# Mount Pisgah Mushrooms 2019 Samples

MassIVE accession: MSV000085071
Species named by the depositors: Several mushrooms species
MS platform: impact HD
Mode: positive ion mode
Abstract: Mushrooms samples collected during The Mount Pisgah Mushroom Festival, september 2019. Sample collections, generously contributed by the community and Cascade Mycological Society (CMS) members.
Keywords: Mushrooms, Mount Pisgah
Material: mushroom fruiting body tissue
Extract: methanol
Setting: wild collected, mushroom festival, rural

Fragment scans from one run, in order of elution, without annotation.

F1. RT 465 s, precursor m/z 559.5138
MAIN PEAKS (> 15 %)	559.516
OTHER PEAKS (≤ 15 %)	557.440; 192.988; 176.044; 371.154; 155.100; 310.304; 184.963; 204.041; 327.060; 151.124

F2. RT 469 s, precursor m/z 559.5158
MAIN PEAKS (> 15 %)	559.514
OTHER PEAKS (≤ 15 %)	557.434; 557.494; 162.975; 557.302; 176.007; 184.961; 176.044; 237.101; 389.232

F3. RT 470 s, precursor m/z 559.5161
MAIN PEAKS (> 15 %)	559.516
OTHER PEAKS (≤ 15 %)	557.435; 184.958; 557.484; 204.041; 515.336; 557.293; 134.978; 557.249; 64.947; 333.188

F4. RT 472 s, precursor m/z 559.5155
MAIN PEAKS (> 15 %)	559.517; 557.437
OTHER PEAKS (≤ 15 %)	557.483; 176.046; 162.028; 184.961; 557.301; 184.871; 277.140; 175.011; 375.073; 557.240

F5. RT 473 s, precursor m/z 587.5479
MAIN PEAKS (> 15 %)	587.546
OTHER PEAKS (≤ 15 %)	176.045; 184.958; 207.077; 175.011; 335.169; 585.323

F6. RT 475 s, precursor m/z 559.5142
MAIN PEAKS (> 15 %)	559.514
OTHER PEAKS (≤ 15 %)	557.433; 184.961; 176.046; 134.976; 162.026

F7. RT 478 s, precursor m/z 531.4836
MAIN PEAKS (> 15 %)	531.484
OTHER PEAKS (≤ 15 %)	176.044; 365.098; 529.394; 307.096; 134.976; 237.090; 366.102; 123.015

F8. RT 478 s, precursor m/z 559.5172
MAIN PEAKS (> 15 %)	559.515
OTHER PEAKS (≤ 15 %)	557.433; 184.958; 176.008; 162.976; 176.043; 295.107; 471.025; 158.941; 123.017; 162.035

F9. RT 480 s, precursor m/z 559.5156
MAIN PEAKS (> 15 %)	559.514; 557.435
OTHER PEAKS (≤ 15 %)	162.030; 123.016; 133.995; 176.049; 200.956; 557.356; 224.083; 158.940

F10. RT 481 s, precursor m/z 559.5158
MAIN PEAKS (> 15 %)	559.515
OTHER PEAKS (≤ 15 %)	176.047; 184.959; 557.438; 557.370; 557.512; 133.992; 162.982

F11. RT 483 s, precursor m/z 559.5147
MAIN PEAKS (> 15 %)	559.516
OTHER PEAKS (≤ 15 %)	557.436; 204.040; 176.043; 235.039; 133.993; 200.955; 235.110; 184.960; 87.013; 218.061

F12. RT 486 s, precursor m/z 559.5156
MAIN PEAKS (> 15 %)	559.516
OTHER PEAKS (≤ 15 %)	557.437; 176.044; 184.959; 162.029; 557.492; 133.999; 192.986

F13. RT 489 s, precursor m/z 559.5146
MAIN PEAKS (> 15 %)	559.516
OTHER PEAKS (≤ 15 %)	557.437; 176.045; 557.506; 175.012; 184.869; 88.084; 242.923; 184.958; 176.007; 161.993; 170.182

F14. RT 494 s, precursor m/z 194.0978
MAIN PEAKS (> 15 %)	105.041; 103.025; 79.023
OTHER PEAKS (≤ 15 %)	77.008; 106.047; 105.017; 95.018; 134.073; 147.068; 146.073

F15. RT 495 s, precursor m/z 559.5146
MAIN PEAKS (> 15 %)	559.515; 557.434
OTHER PEAKS (≤ 15 %)	176.045; 184.958; 295.136; 123.016; 162.027; 346.960; 184.868; 226.935; 133.994

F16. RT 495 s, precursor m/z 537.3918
MAIN PEAKS (> 15 %)	537.391; 282.263
OTHER PEAKS (≤ 15 %)	184.958; 192.988; 535.349; 293.164; 341.195; 164.991; 161.989; 162.028; 299.302; 256.247; 499.272; 176.045; 235.046; 133.995; 218.061; 336.805; 217.069; 249.126; 234.058; 298.092

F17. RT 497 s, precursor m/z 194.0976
MAIN PEAKS (> 15 %)	105.042; 103.026
OTHER PEAKS (≤ 15 %)	106.046; 79.023; 104.031; 135.021; 95.019; 107.024

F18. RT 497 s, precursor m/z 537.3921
MAIN PEAKS (> 15 %)	537.391; 282.264
OTHER PEAKS (≤ 15 %)	184.960; 299.295; 256.246; 176.042; 535.336; 162.026; 534.421; 202.027; 217.064; 311.285; 337.801; 175.016; 365.091; 500.281; 221.101; 280.100; 198.976; 300.304

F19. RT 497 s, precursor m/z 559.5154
MAIN PEAKS (> 15 %)	559.516
OTHER PEAKS (≤ 15 %)	557.438; 218.062; 184.870; 184.957; 162.028; 557.515; 133.997; 192.986; 341.191; 123.014; 203.044; 190.028; 226.028; 242.930; 557.386

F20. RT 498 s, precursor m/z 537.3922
MAIN PEAKS (> 15 %)	537.391
OTHER PEAKS (≤ 15 %)	282.266; 184.961; 535.318; 176.042; 256.245; 311.281; 341.191; 497.279; 299.291; 184.870; 283.269; 205.043; 133.996; 217.067; 279.114; 365.162; 160.009; 499.275; 192.990; 244.838; 204.040

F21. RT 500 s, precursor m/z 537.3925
MAIN PEAKS (> 15 %)	537.392
OTHER PEAKS (≤ 15 %)	282.265; 184.959; 176.044; 160.995; 192.994; 162.031; 133.995; 369.200; 383.206; 299.288; 535.362; 164.992; 200.953; 426.804; 285.285; 198.975; 154.951; 232.073; 263.075

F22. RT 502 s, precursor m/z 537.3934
MAIN PEAKS (> 15 %)	537.392; 282.266
OTHER PEAKS (≤ 15 %)	176.045; 184.961; 162.028; 283.269; 218.063; 341.198; 535.323; 363.781; 365.185; 176.007; 284.273; 235.036; 123.015; 534.389; 408.769; 154.947; 192.984; 181.062; 251.110; 311.288

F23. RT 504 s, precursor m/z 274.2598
MAIN PEAKS (> 15 %)	274.259
OTHER PEAKS (≤ 15 %)	184.959; 230.125; 88.046; 218.091; 233.115; 254.233; 256.243; 106.058

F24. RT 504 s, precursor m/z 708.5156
MAIN PEAKS (> 15 %)	551.328; 663.456; 607.392; 495.263; 608.392; 664.461; 552.327
OTHER PEAKS (≤ 15 %)	708.517; 496.257; 553.335; 705.508; 665.464; 439.209; 162.026; 159.016; 176.045; 176.006; 609.385; 184.962; 497.277; 706.518; 90.947

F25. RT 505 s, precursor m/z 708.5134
MAIN PEAKS (> 15 %)	607.391; 551.325; 495.263; 663.454; 608.394; 552.327; 664.456; 496.268
OTHER PEAKS (≤ 15 %)	665.457; 439.196; 705.521; 176.047; 609.391; 346.865; 133.990; 553.343; 184.956; 551.263; 497.265; 541.351; 203.007; 438.187

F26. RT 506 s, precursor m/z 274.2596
MAIN PEAKS (> 15 %)	274.259; 256.247
OTHER PEAKS (≤ 15 %)	106.059; 184.957; 272.133; 212.218; 117.051; 233.113; 105.041

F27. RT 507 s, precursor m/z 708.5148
MAIN PEAKS (> 15 %)	551.326; 607.392; 495.263; 663.455; 552.331; 608.395; 664.457; 496.263
OTHER PEAKS (≤ 15 %)	439.198; 553.326; 609.396; 665.461; 437.189; 705.508; 474.376; 176.043; 497.269; 706.507; 133.995; 440.202; 210.032; 318.934

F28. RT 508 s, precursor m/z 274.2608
MAIN PEAKS (> 15 %)	274.260
OTHER PEAKS (≤ 15 %)	256.247; 106.059; 230.121; 230.228; 205.078; 88.048; 160.012; 180.084

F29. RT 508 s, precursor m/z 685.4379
MAIN PEAKS (> 15 %)	685.437
OTHER PEAKS (≤ 15 %)	683.435

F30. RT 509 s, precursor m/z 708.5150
MAIN PEAKS (> 15 %)	551.327; 607.392; 663.453; 495.263; 608.395; 664.459; 552.329; 496.265; 439.198
OTHER PEAKS (≤ 15 %)	553.336; 665.464; 609.398; 497.267; 440.199; 437.189; 705.507; 184.960; 610.397
